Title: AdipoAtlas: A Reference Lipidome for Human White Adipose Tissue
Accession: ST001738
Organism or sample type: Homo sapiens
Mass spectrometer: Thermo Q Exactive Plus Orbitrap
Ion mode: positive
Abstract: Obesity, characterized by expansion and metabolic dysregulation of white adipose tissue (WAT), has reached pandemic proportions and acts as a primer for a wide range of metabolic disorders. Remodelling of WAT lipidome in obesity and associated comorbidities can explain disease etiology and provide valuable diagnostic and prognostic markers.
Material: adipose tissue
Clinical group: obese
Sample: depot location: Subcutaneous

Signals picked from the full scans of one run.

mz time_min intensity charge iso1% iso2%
169.122 0.67 1.6e6 - - -
261.243 0.67 1.6e6 - - -
191.180 0.67 1.6e6 - - -
153.091 0.67 1.3e6 - - -
193.086 0.67 1.3e6 - - -
367.105 0.67 1.2e6 - - -
303.289 0.67 1.2e6 - - -
334.311 0.67 1.1e6 - - -
258.207 0.67 9.8e5 - - -
239.128 0.68 2.7e6 - - -
310.311 0.68 2.7e6 - - -
211.133 0.68 2.6e6 - - -
358.259 0.68 2.5e6 - - -
458.348 0.68 2.5e6 - - -
292.285 0.68 2.2e6 - - -
235.191 0.68 2.2e6 - - -
223.169 0.68 1.8e6 - - -
425.288 0.68 1.7e6 - - -
301.216 0.68 1.7e6 - - -
399.272 0.68 1.7e6 - - -
151.112 0.68 1.6e6 - - -
237.149 0.68 1.5e6 - - -
255.196 0.68 1.4e6 - - -
281.166 0.68 1.4e6 - - -
340.285 0.68 1.3e6 - - -
340.357 0.68 1.3e6 - - -
354.337 0.68 1.3e6 - - -
246.170 0.68 1.3e6 - - -
443.335 0.68 1.2e6 - - -
200.201 0.68 1.2e6 - - -
185.117 0.68 1.2e6 - - -
297.243 0.68 1.2e6 - - -
267.159 0.68 1.0e6 - - -
399.251 0.69 2.5e6 - - -
251.164 0.69 2.0e6 - - -
521.336 0.69 2.0e6 - - -
211.054 0.69 1.9e6 - - -
305.269 0.69 1.8e6 - - -
487.324 0.69 1.7e6 - - -
226.123 0.69 1.7e6 - - -
239.164 0.69 1.6e6 - - -
229.144 0.69 1.6e6 - - -
269.175 0.69 1.5e6 - - -
289.237 0.69 1.4e6 - - -
468.441 0.69 1.4e6 - - -
197.154 0.69 1.3e6 - - -
351.330 0.69 1.3e6 - - -
358.295 0.69 1.2e6 - - -
615.496 0.69 1.2e6 - - -
193.123 0.69 1.2e6 - - -
450.379 0.69 1.2e6 - - -
321.243 0.69 1.1e6 - - -
241.144 0.69 1.1e6 - - -
293.211 0.69 1.0e6 - - -
281.248 0.69 9.8e5 - - -
227.212 0.69 2.8e6 - - -
245.111 0.69 2.6e6 - - -
466.374 0.69 2.5e6 - - -
408.369 0.69 2.3e6 - - -
180.059 0.69 2.2e6 - - -
453.167 0.69 2.2e6 - - -
461.273 0.69 2.1e6 - - -
378.321 0.69 2.1e6 - - -
460.255 0.69 2.0e6 - - -
155.047 0.69 1.9e6 - - -
155.107 0.69 1.8e6 - - -
309.227 0.69 1.7e6 - - -
526.361 0.69 1.7e6 - - -
324.217 0.69 1.5e6 - - -
225.160 0.69 1.5e6 - - -
377.326 0.69 1.4e6 - - -
377.290 0.69 1.4e6 - - -
179.107 0.69 1.3e6 - - -
281.211 0.69 1.2e6 - - -
206.078 0.69 1.2e6 - - -
230.175 0.69 1.2e6 - - -
169.086 0.69 1.2e6 - - -
537.507 0.69 1.1e6 - - -
418.244 0.69 1.1e6 - - -
385.292 0.69 1.1e6 - - -
322.238 0.69 1.1e6 - - -
300.125 0.69 1.0e6 - - -
249.206 0.70 2.7e6 - - -
363.311 0.70 2.2e6 - - -
862.609 0.70 2.0e6 - - -
352.321 0.70 2.0e6 - - -
360.238 0.70 2.0e6 - - -
175.148 0.70 1.9e6 - - -
280.264 0.70 1.8e6 - - -
431.379 0.70 1.7e6 - - -
322.259 0.70 1.6e6 - - -
237.133 0.70 1.5e6 - - -
494.405 0.70 1.4e6 - - -
251.149 0.70 1.4e6 - - -
209.074 0.70 1.3e6 - - -
293.196 0.70 1.2e6 - - -
286.238 0.70 1.2e6 - - -
230.129 0.70 1.1e6 - - -
246.207 0.70 1.1e6 - - -
196.118 0.71 1.5e6 - - -
234.124 0.71 1.4e6 - - -
289.154 0.71 1.3e6 - - -
279.217 0.71 1.1e6 - - -
306.243 0.72 2.2e6 - - -
300.199 0.72 1.6e6 - - -
252.217 0.73 1.9e6 - - -
225.189 0.73 1.8e6 - - -
441.788 0.73 1.4e6 - - -
276.134 0.73 9.0e5 - - -
350.306 0.73 8.4e5 - - -
210.170 0.73 6.1e5 - - -
446.412 0.74 8.1e5 - - -
452.395 0.75 2.2e6 - - -
221.074 0.75 2.2e6 - - -
362.226 0.75 1.9e6 - - -
726.494 0.75 1.7e6 - - -
244.206 0.75 1.4e6 - - -
240.144 0.76 2.4e6 - - -
510.401 0.76 2.1e6 - - -
250.178 0.76 1.8e6 - - -
294.279 0.76 1.5e6 - - -
223.154 0.76 1.4e6 - - -
244.227 0.76 1.3e6 - - -
200.165 0.76 1.1e6 - - -
171.149 0.76 1.1e6 - - -
245.100 0.76 9.8e5 - - -
524.453 0.76 9.6e5 - - -
217.162 0.76 7.4e5 - - -
272.259 0.76 6.9e5 - - -
193.097 0.76 2.2e6 - - -
273.167 0.76 2.0e6 - - -
254.160 0.76 1.8e6 - - -
562.326 0.76 1.6e6 - - -
295.175 0.76 1.5e6 - - -
445.636 0.76 1.4e6 3 67 -
264.269 0.76 1.2e6 - - -
582.458 0.76 9.6e5 - - -
488.358 0.76 8.8e5 - - -
271.246 0.76 8.8e5 - - -
712.478 0.76 7.1e5 - - -
296.259 0.76 6.6e5 - - -
215.089 0.76 5.2e5 - - -
288.253 0.77 2.2e6 - - -
215.126 0.77 1.8e6 - - -
437.374 0.77 1.2e6 - - -
610.416 0.77 1.0e6 - - -
184.170 0.77 8.8e5 - - -
487.361 0.77 8.7e5 - - -
237.170 0.77 8.1e5 - - -
510.437 0.77 7.5e5 - - -
184.133 0.77 7.4e5 - - -
899.789 0.77 6.4e5 - - -
344.316 0.77 6.3e5 - - -
190.108 0.77 5.9e5 - - -
496.421 0.78 2.6e6 1 31 -
554.427 0.78 2.4e6 1 36 -
384.772 0.78 2.2e6 2 56 -
606.352 0.78 2.0e6 - - -
317.157 0.78 2.0e6 - - -
231.120 0.78 1.8e6 - - -
195.088 0.78 1.8e6 - - -
666.492 0.78 1.4e6 - - -
532.384 0.78 1.4e6 - - -
473.345 0.78 1.3e6 - - -
554.463 0.78 1.2e6 - - -
256.851 0.78 1.2e6 - - -
328.285 0.78 1.1e6 - - -
700.572 0.78 9.5e5 - - -
347.226 0.78 8.5e5 - - -
568.479 0.78 7.7e5 - - -
242.175 0.78 7.3e5 - - -
198.149 0.78 7.2e5 - - -
259.115 0.78 6.8e5 - - -
202.098 0.79 2.4e6 - - -
598.453 0.79 2.2e6 1 40 -
226.165 0.79 2.1e6 - - -
351.243 0.79 1.6e6 3 58 -
205.039 0.79 1.0e6 - - -
210.087 0.79 6.0e5 - - -
655.446 0.79 5.1e5 - - -
360.265 0.79 4.9e5 - - -
191.023 0.80 2.7e6 - - -
540.447 0.80 2.1e6 1 46 -
355.213 0.80 1.6e6 - - -
240.196 0.80 6.3e5 - - -
186.113 0.80 6.1e5 - - -
372.322 0.81 9.3e5 - - -
189.081 0.81 8.0e5 - - -
626.484 0.81 6.7e5 - - -
189.053 0.81 5.6e5 - - -
212.165 0.82 1.8e6 - - -
396.149 0.82 1.0e6 - - -
195.118 0.82 9.5e5 - - -
598.489 0.82 6.8e5 - - -
698.469 0.82 1.8e6 1 44 -
384.322 0.82 1.8e6 - - -
654.442 0.82 1.6e6 - - -
576.411 0.82 1.2e6 - - -
672.504 0.82 1.1e6 - - -
342.212 0.82 1.1e6 - - -
